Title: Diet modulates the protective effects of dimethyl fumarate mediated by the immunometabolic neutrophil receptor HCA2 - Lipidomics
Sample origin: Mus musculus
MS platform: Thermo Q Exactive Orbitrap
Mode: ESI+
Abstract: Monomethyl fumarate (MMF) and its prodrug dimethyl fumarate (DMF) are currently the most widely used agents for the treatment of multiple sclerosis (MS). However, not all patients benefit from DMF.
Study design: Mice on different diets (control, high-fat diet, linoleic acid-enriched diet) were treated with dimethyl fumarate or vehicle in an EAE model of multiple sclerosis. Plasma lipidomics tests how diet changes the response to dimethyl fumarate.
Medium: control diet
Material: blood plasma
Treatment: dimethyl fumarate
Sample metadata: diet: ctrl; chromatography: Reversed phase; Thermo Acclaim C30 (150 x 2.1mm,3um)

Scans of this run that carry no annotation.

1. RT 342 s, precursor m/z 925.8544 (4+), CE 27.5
Ion m/z;Abundance
309.2801;10000
337.2749;2808
310.2840;1956
2189.4551;1066
1595.2151;1028
1844.7083;913
782.5098;903
1812.8201;900
358.6672;891
887.3664;876
742.8779;762
327.2037;692
554.3997;691
517.5648;681

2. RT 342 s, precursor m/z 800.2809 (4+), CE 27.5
Ion m/z;Abundance
309.2791;10000
310.2820;1558
782.5746;1216
2743.2568;1013
567.9053;657
323.0676;591
320.9290;505

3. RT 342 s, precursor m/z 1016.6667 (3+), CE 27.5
Ion m/z;Abundance
309.2802;10000
2536.6985;2323
1593.1161;1917
1459.5370;1901
310.2837;1790
1458.9934;1744
1220.6768;1655

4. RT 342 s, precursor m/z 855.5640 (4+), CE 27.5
Ion m/z;Abundance
309.2795;10000
310.2832;2756
1742.9540;1047
1872.8442;1040
498.0597;795
544.6255;756
305.8334;670
269.1510;653
342.7896;641
315.6732;627
261.0863;556

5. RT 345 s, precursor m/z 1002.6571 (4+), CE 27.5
Ion m/z;Abundance
309.2793;10000
310.2835;2086
777.9747;997
1108.4435;986
958.6463;932
574.4680;901
563.0962;740

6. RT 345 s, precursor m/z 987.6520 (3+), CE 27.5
Ion m/z;Abundance
309.2800;10000
783.5019;3960
310.2841;1825
2919.3047;1267
2938.7974;1109
958.1389;984
307.2639;942
565.7523;843
606.5624;751
294.5133;735
526.1346;715

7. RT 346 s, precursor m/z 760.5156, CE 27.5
Ion m/z;Abundance
148.0044;10000
502.2607;2180
184.0736;980
91.9520;798
484.2510;355
89.0600;345
520.2662;334
395.2577;304
571.6227;247
133.0873;236
376.2641;231
364.9137;220
475.1410;216
381.1782;212

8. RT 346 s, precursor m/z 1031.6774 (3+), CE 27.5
Ion m/z;Abundance
309.2787;10000
310.2841;2217
2054.5886;1866
1487.3058;1703
371.1677;1500
426.9728;1459
360.4416;1383

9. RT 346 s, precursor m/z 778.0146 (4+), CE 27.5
Ion m/z;Abundance
309.2791;10000
2293.3914;2313
800.0608;2004
594.3502;1738
562.2870;1652
283.2657;1506
247.9403;1495
384.4453;1370
371.9923;1351

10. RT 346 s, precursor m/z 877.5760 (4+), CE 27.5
Ion m/z;Abundance
309.2796;10000
310.2835;2205
2305.2432;1428
1599.6537;1389
1955.4401;1198
3148.5493;1166
243.0289;683

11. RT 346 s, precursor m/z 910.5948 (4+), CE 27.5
Ion m/z;Abundance
309.2794;10000
782.5050;2452
310.2843;1687
1430.9459;1267
1624.7903;1266
1100.9773;1255
502.9174;1212
443.3983;1047
506.3810;1028
331.4420;1027
376.2565;1002
598.2358;993
422.9917;908
408.2860;890

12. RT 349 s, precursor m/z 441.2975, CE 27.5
Ion m/z;Abundance
441.2991;10000
91.9519;4880
315.1571;1055
314.8324;862
54.0603;721

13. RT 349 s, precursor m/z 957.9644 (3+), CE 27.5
Ion m/z;Abundance
309.2794;10000
1915.8484;1052
1503.8846;1039
1596.2368;996
310.2850;959
1197.0917;907
307.2647;846
303.6637;833
617.0165;767
371.2254;653
256.1771;619
238.5894;615

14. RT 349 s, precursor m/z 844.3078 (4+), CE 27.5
Ion m/z;Abundance
309.2792;10000
785.4729;1642
310.2826;1412
661.4825;1288
1645.0944;947
1409.4830;857
549.2461;771
233.1270;565

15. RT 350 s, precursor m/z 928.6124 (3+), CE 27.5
Ion m/z;Abundance
309.2794;10000
310.2820;1866
430.3599;1243
638.1576;1225
473.3886;1203
683.7571;1155
368.4783;1099
240.1865;1087
252.9199;920

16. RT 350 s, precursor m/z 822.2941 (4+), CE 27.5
Ion m/z;Abundance
309.2798;10000
310.2838;1876
639.5010;1486
711.6221;991
3227.4946;986
763.4875;887
620.5142;847
804.5730;822
689.7159;778
711.8651;765
830.4142;734
1279.7909;732
1201.3127;704
400.7582;675

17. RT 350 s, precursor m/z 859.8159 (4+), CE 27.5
Ion m/z;Abundance
309.2801;10000
1595.9508;2166
1810.5498;2054
310.2823;1813
322.5679;1536

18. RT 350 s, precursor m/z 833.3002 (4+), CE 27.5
Ion m/z;Abundance
309.2797;10000
310.2824;1824
584.2960;759
602.0154;720
449.7365;673
480.9097;637
455.4304;580
321.9025;534
233.2960;482

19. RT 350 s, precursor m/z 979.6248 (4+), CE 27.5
Ion m/z;Abundance
309.2806;10000
3618.5461;3569
695.4624;2998
583.2061;2561
539.4107;2539
277.6004;2434
319.1278;2168
306.4775;2150
366.2163;2147

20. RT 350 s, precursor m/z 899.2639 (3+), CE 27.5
Ion m/z;Abundance
309.2798;10000
310.2830;1462
860.8506;906
564.9643;800
686.5800;783
248.8237;682
246.0302;592
216.8561;567

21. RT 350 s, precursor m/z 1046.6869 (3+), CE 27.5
Ion m/z;Abundance
309.2787;10000
310.2838;1920
2783.6448;1478
508.7628;1376
1422.4274;1310
1203.5538;1243
382.2999;1194
956.1754;1170
711.3239;1056
390.8152;1050
431.9724;928
462.5568;927
316.2043;856
304.9513;811

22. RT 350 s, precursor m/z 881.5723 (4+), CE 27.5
Ion m/z;Abundance
309.2794;10000
310.2841;1924
1545.9957;1750
626.8413;1637
2093.8472;1632
451.0789;1404
416.1873;1378

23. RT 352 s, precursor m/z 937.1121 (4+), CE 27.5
Ion m/z;Abundance
309.2794;10000
310.2817;1711
2250.9497;1610
3242.8369;1564
2007.0565;1544
2742.6064;1516
984.6742;1205
843.9968;1203
549.3613;1064
596.9608;1012
262.3518;947

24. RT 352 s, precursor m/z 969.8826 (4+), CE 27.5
Ion m/z;Abundance
309.2801;10000
1463.0204;2771
1704.4628;2703
1084.7061;2471
1257.3734;2166
415.2553;2133
310.2832;1986
699.9110;1752

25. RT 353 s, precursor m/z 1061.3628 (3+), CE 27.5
Ion m/z;Abundance
309.2797;10000
310.2849;1454
1943.8116;1339
2051.4417;1288
2784.7939;1281
309.3111;1033
609.9990;974
581.8541;797
325.6698;672
245.2457;669

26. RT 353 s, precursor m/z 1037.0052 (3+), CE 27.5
Ion m/z;Abundance
360.3246;10000
361.3275;7202
309.2794;5410
1634.0001;3608
874.6919;3586
1450.4684;3525
538.7230;3257
587.2545;3030
377.9092;2583
264.8481;2495
216.6222;2217
237.7840;2057
240.2626;2024

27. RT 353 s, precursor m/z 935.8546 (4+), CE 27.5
Ion m/z;Abundance
309.2807;10000
2588.3306;2739
2053.4294;2391
1809.1616;2057
283.2653;1885
310.2821;1620
453.6270;1619
466.3995;1587
373.2272;1486

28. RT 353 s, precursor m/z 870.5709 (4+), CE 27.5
Ion m/z;Abundance
309.2794;10000
310.2817;2405
2467.5247;1715
889.7856;1453
348.2867;1135

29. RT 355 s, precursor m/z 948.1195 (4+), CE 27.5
Ion m/z;Abundance
309.2793;10000
1670.1431;2664
2577.9702;2559
2653.3115;2489
2113.5220;2268
987.3340;2052
414.5101;1925
506.4853;1854
546.5990;1771
546.6819;1558
755.2829;1532
375.7103;1509
390.6549;1490

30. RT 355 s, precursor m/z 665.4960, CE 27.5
Ion m/z;Abundance
665.5016;10000
91.9503;3418
409.2573;1160
276.7066;907
178.0975;887
143.1180;884
316.0816;797

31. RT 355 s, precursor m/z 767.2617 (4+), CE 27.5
Ion m/z;Abundance
309.2804;10000
310.2852;1770
1034.4298;1129
1064.5449;1104
1706.3790;1084
777.2793;1066
970.4991;897
405.4305;864
275.9977;720

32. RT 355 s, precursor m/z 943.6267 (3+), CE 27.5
Ion m/z;Abundance
309.2795;10000
310.2834;1572
1709.5343;1168
279.5516;834
257.4626;583

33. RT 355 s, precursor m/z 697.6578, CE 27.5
Ion m/z;Abundance
360.3240;10000
85.1081;649
91.9495;616
319.1705;580
462.9244;569
607.2050;561
309.2803;556
221.8819;548
518.4343;527
262.7740;482

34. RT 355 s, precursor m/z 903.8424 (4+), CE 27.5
Ion m/z;Abundance
309.2791;10000
1595.8805;1746
2409.0159;1737
310.2820;1560
341.7781;1256
386.8738;1188
387.9800;1177
324.8322;1149
396.1522;1146
249.5392;1078

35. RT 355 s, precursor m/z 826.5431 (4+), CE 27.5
Ion m/z;Abundance
309.2797;10000
975.4835;2194
1609.7875;2152
1465.6697;2123
759.1013;2002
420.2167;1964
734.0252;1920
689.9198;1790
514.4500;1757
244.6710;1683

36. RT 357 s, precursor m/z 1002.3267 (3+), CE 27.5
Ion m/z;Abundance
309.2799;10000
310.2843;2001
1917.4592;819
2160.6426;789
1108.6056;725
311.6281;638
533.8423;620
482.3336;598
304.2407;578
389.9807;565
273.0438;553
280.2928;552
287.1498;548
206.4102;420

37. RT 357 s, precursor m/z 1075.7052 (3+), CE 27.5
Ion m/z;Abundance
309.2803;10000
1907.4478;2430
955.6552;2296
1020.1282;1864
581.2806;1700
226.1120;1622

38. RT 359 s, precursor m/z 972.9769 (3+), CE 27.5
Ion m/z;Abundance
309.2791;10000
310.2824;1862
307.2641;855
676.5858;728
716.3289;691
283.1772;663
539.0505;583
384.1304;547
388.2488;538
458.2053;533
304.5453;530
230.9040;517
232.8637;453

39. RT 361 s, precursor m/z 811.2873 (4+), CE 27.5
Ion m/z;Abundance
309.2800;10000
310.2837;1250
1354.9998;648
1023.9755;637
238.5470;497
338.0959;476
234.9248;457
230.4366;430

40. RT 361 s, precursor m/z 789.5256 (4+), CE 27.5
Ion m/z;Abundance
309.2799;10000
310.2837;2208
2296.3235;1086
2711.1702;904
906.8814;795
283.1767;771
1703.6976;759
283.2631;709
257.3755;703
1265.7480;643
232.7937;480
230.8509;451

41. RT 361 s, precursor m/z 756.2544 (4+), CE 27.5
Ion m/z;Abundance
309.2802;10000
1755.0217;2134
1671.5665;1986
1899.3359;1835
310.2840;1740
595.1735;1681
988.0274;1643
419.4881;1560
725.9781;1552
231.1223;1211

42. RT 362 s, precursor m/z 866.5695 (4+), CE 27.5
Ion m/z;Abundance
309.2796;10000
310.2822;2070
2789.1392;1644
2523.0537;1587
595.5536;1222
533.6755;1207
449.2139;980
284.1145;839

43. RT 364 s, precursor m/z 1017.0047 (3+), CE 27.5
Ion m/z;Abundance
309.2795;10000
310.2831;1175
1857.2279;778
1945.6703;772
611.5837;750
1285.1324;708
953.1072;706
1774.4025;677
635.7763;579
394.9897;571
371.2337;556
491.0337;551
297.0099;510
383.5731;470

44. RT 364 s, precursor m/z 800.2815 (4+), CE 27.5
Ion m/z;Abundance
309.2793;10000
310.2838;1685
782.9204;895
587.1769;792
260.4235;673
413.4305;643
290.5047;642
240.6238;504

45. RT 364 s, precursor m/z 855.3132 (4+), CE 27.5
Ion m/z;Abundance
309.2801;10000
2259.2151;1566
310.2837;1552
1797.4735;1420
1582.4651;1324
792.6926;1246
1187.5966;1208
741.4184;1046
487.9889;879

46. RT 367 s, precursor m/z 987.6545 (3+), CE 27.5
Ion m/z;Abundance
309.2796;10000
310.2835;1680
1503.4907;620
1494.4850;602
297.2642;422
388.4509;417
360.2906;411
203.5497;356

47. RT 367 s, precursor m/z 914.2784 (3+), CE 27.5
Ion m/z;Abundance
309.2797;10000
310.2850;2295
307.2655;1193
1229.1000;944
708.0334;913
310.2496;790
426.1143;710
296.9492;658
195.9097;564

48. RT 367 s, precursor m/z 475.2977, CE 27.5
Ion m/z;Abundance
363.1728;10000
307.1093;6880
237.1069;3647
120.0814;3411
91.9539;2830
91.9481;2644
339.1554;2413
456.2489;1544
251.0479;1405
366.9332;1235

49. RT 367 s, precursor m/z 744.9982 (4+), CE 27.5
Ion m/z;Abundance
309.2798;10000
1485.2435;4104
1362.8185;3472
2695.8167;3103
1283.9744;2708
505.5172;2620
373.3035;2100
214.1898;1754

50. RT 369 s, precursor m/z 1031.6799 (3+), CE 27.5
Ion m/z;Abundance
309.2801;10000
310.2842;1794
2393.2693;985
1442.3743;786
1092.4739;778
667.1298;744
581.7925;711
1493.0380;704
601.4523;655
661.3588;612
447.8192;591
309.8064;563

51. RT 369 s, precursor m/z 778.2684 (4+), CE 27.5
Ion m/z;Abundance
309.2795;10000
310.2817;1354
1063.7578;1125
1117.3832;927
405.0749;810
444.4231;778
321.1049;757
448.0961;725
384.2518;694
235.1027;655
228.9601;587
237.6455;577

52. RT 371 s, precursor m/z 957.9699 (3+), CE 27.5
Ion m/z;Abundance
309.2801;10000
310.2831;2061
2408.5298;681
2709.5610;645
527.5381;617
658.2171;546
579.0984;501
434.5321;489
489.3725;485
601.7192;456
239.1515;437
344.8708;417
457.8269;395
201.7599;393

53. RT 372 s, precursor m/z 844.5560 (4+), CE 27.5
Ion m/z;Abundance
309.2801;10000
785.4702;8066
661.4814;5449
1230.6434;2241
1595.9193;2213
810.0085;2053
1263.3929;1888
310.2835;1479
246.5178;1333

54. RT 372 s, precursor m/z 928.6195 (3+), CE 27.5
Ion m/z;Abundance
309.2797;10000
310.2841;1963
1784.9821;789
894.3288;739
2139.8557;681
1626.0286;652
283.2621;584
602.5750;560
462.8170;556
197.1533;521
239.1481;491
304.1888;461
316.0501;443
253.4166;420

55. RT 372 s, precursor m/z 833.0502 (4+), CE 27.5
Ion m/z;Abundance
309.2790;10000
310.2836;1720
2225.0369;1487
828.5811;1196
585.3071;1143
614.2179;1141

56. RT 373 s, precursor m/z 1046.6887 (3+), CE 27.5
Ion m/z;Abundance
309.2795;10000
310.2827;1702

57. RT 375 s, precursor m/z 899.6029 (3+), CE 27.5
Ion m/z;Abundance
309.2796;10000
310.2829;1394
779.1077;804
366.3422;737
756.1738;692
627.5703;647
538.3859;639
211.8567;591

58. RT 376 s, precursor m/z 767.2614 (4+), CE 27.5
Ion m/z;Abundance
309.2796;10000
1367.7792;1562
865.3040;1483
857.0087;1440
310.2837;1277
240.4617;1180
601.6797;1146
436.8768;1100
331.4042;975
300.1007;947
307.1047;917

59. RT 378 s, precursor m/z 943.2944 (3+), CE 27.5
Ion m/z;Abundance
309.2793;10000
310.2831;1338
2724.8142;511
851.2822;476
1187.7286;466
2303.7163;461
952.0069;382
572.9208;363
295.2319;362
375.2001;349
294.8392;298
274.2359;278
239.1505;258

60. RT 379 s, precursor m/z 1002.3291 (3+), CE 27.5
Ion m/z;Abundance
309.2796;10000
310.2826;1171
2230.1077;478
2149.2542;442
508.2823;425
239.1496;385
577.5906;361
445.9463;357
346.5450;343
424.2950;341
310.4173;339
377.4012;337
342.5753;324
297.9309;309

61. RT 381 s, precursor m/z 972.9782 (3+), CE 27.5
Ion m/z;Abundance
309.2796;10000
310.2829;1708
966.1215;497
283.1759;465
2199.4636;445
378.1189;370
747.2498;367
370.3474;355
536.9926;337
252.7966;309
364.1297;304
306.2242;292

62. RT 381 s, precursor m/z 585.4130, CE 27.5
Ion m/z;Abundance
585.4164;10000
91.9508;3159
511.5393;905
194.0479;814
454.7841;804
349.1974;802
134.8834;720
85.9191;634

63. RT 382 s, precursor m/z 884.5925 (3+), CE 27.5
Ion m/z;Abundance
309.2794;10000
310.2834;1732
2268.9658;1133
1455.1229;1095
1725.6611;1062
1245.5287;1021
989.7098;1021
558.6497;805
319.8524;762
188.9989;597

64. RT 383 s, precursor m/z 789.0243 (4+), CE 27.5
Ion m/z;Abundance
309.2794;10000
2304.7881;2869
1803.7513;2549
1739.8798;2496
310.2826;1702
228.7239;1508

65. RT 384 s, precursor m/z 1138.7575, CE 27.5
Ion m/z;Abundance
563.2275;10000
675.3517;7319
219.1754;6519
731.4117;6440
619.2876;6265
91.9545;3420
843.5253;2498
91.9489;2139
687.4985;1802
424.3727;1799
338.0454;1744
443.9034;1738
163.1127;1720
415.1757;1676

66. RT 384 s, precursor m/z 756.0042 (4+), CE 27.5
Ion m/z;Abundance
309.2786;10000
1632.6113;2930
625.0111;2249
834.5838;2225
651.3893;1978
302.5840;1785
256.3333;1626

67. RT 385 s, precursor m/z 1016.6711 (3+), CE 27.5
Ion m/z;Abundance
309.2802;10000
310.2833;1964
2275.9495;1108
765.4243;1059
918.6872;1056
2122.4756;1041
428.3603;942
351.2856;826
297.9905;691

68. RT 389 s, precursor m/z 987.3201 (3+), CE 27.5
Ion m/z;Abundance
309.2796;10000
310.2838;1234
2386.6226;1025
2892.8164;942
1161.8939;763
680.9481;726
783.8472;709
611.4300;691
211.0766;454

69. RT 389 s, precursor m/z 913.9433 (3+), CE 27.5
Ion m/z;Abundance
309.2800;10000
310.2827;1912
1292.4869;758
2183.3401;682
2140.2312;654
525.7809;551
847.8529;531
403.0404;447
282.5123;426
257.6632;419
241.8995;372
202.9884;346

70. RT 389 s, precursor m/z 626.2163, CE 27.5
Ion m/z;Abundance
585.4114;10000
91.9496;4524
91.9544;3867
601.7923;3386
260.7217;3379
271.9403;3376

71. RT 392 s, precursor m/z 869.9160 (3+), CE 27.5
Ion m/z;Abundance
309.2788;10000
310.2840;1704
686.6058;1465
1114.2118;1104
2179.4695;1075
1071.3616;1016
1185.3513;990
459.1657;857
210.4184;715
229.1746;665
202.0385;656

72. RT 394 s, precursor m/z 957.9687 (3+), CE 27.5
Ion m/z;Abundance
309.2793;10000
310.2834;1759
1596.8499;878
2749.3896;806
2024.0062;803
2081.2524;746
1036.7231;693
419.2271;590
602.7753;569

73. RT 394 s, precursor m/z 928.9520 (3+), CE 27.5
Ion m/z;Abundance
309.2795;10000
310.2834;1356
2647.2800;685
1051.5930;608
1089.7682;524
515.9465;487
579.6156;480
592.2407;462
538.1743;459
338.5614;391
213.3790;366
219.1435;358
252.4395;356

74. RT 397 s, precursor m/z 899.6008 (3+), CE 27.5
Ion m/z;Abundance
309.2797;10000
310.2842;1813
2576.4604;921
1366.0131;830
876.5637;751
375.7915;696
410.4904;613
510.9915;606
365.4060;601
249.0873;471

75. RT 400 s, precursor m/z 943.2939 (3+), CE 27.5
Ion m/z;Abundance
309.2790;10000
310.2843;2595
2798.6501;921
1224.4895;829
1183.7286;790
742.9176;756
611.8433;697
463.4346;608
321.6152;587
412.8492;587
225.7322;504
227.3266;474
194.1577;470
214.5267;465

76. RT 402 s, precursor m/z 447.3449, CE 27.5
Ion m/z;Abundance
447.3461;10000
91.9529;1577
164.8872;759
276.2502;724

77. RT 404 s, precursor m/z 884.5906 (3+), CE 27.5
Ion m/z;Abundance
309.2794;10000
310.2818;2607
1087.9584;1293
1585.6193;1284
353.1234;1068
511.0580;985
301.8135;899
364.5794;884
270.9785;839
240.1814;753
224.6255;729

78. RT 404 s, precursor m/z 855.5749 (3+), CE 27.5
Ion m/z;Abundance
309.2793;10000
184.0737;9390
283.0194;3191
310.2825;3010
2103.4128;2418
2487.8416;2274
2406.0161;2146
922.2399;2122
1705.7675;2010
380.0078;1553
245.4567;1371
176.0608;1265

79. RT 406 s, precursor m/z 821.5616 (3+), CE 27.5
Ion m/z;Abundance
309.2799;10000
638.4927;2512
310.2838;1852
184.0738;1583
762.4750;1379
1450.9733;1267
1907.9855;1237
842.8138;1057
177.1118;1026
488.2631;942
320.8591;825
245.6908;779

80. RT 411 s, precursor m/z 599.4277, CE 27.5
Ion m/z;Abundance
599.4286;10000
91.9526;2164
362.0244;596
145.9769;579
157.1104;562
67.9414;507

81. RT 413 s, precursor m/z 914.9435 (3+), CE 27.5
Ion m/z;Abundance
309.2799;10000
2692.9150;3276
1639.2778;3191
1653.2783;2869
766.1685;2396
223.2464;2030
477.5462;2013
242.7508;1832

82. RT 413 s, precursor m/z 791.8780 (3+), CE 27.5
Ion m/z;Abundance
309.2798;10000
184.0742;1837
310.2845;1708
177.1134;749
1300.4996;659
487.3341;619
946.9809;617
958.5881;591
393.6276;573
211.0934;385

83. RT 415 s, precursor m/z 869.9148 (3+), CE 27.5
Ion m/z;Abundance
743.4660;10000
619.4718;9805
802.5384;9521
309.2809;6260
310.2829;1691
597.4925;1372
1826.5071;1255
786.4825;1116
450.2463;1064
266.2140;916

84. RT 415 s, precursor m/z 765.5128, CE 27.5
Ion m/z;Abundance
514.4613;10000
638.4510;7549
91.9509;5195
86.0968;2622
146.9824;1772
296.3212;1371
456.1246;1329
184.0735;1324
409.9034;1223
615.3448;1169
546.8169;1146
195.0531;1107

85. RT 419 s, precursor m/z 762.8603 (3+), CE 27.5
Ion m/z;Abundance
309.2794;10000
481.2350;2098
184.0738;2026
310.2831;1251
2278.0754;1040
1412.3999;756
1203.3196;724
177.1118;711
391.3727;665
309.9199;629
179.7758;461

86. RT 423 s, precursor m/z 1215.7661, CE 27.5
Ion m/z;Abundance
1215.7739;10000
91.9545;1753
91.9479;1520
135.0857;750
482.0180;651
775.7153;580
86.0773;569
112.9259;508

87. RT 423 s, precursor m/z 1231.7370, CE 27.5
Ion m/z;Abundance
1231.7358;10000
91.9520;6523
613.8876;2493
493.5670;2285
164.9504;1837
240.8403;1787
285.7202;1753
226.2764;1714

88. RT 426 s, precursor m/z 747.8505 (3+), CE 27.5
Ion m/z;Abundance
309.2799;10000
184.0739;7109
310.2846;1580
665.6573;668
408.7812;629
827.6794;615
779.1281;603
222.4523;502
246.9890;430
223.5060;394

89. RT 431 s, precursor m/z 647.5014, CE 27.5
Ion m/z;Abundance
91.9503;10000
81.0700;8066
93.0703;7681
95.0859;7666
91.0545;7114
79.0544;5376
67.0545;5181
119.0866;4204
339.2657;3655
346.9210;3499
153.8566;3264
156.1619;3252
86.0523;2998
66.8995;2561

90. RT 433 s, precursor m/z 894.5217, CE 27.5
Ion m/z;Abundance
643.4728;10000
146.9824;4719
86.0966;3540
767.4681;2261
91.9515;2203
826.5380;963
621.4936;815
834.5530;720
466.3642;566
543.5292;536
137.8373;533
704.9440;518

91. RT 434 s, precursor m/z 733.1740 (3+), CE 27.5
Ion m/z;Abundance
309.2794;10000
184.0741;3650
310.2825;2405
1906.5834;738
1493.8170;618
857.4363;517
185.0774;492
704.0385;486
528.6375;468
177.1121;450
313.1012;435
234.0451;415
200.9831;397
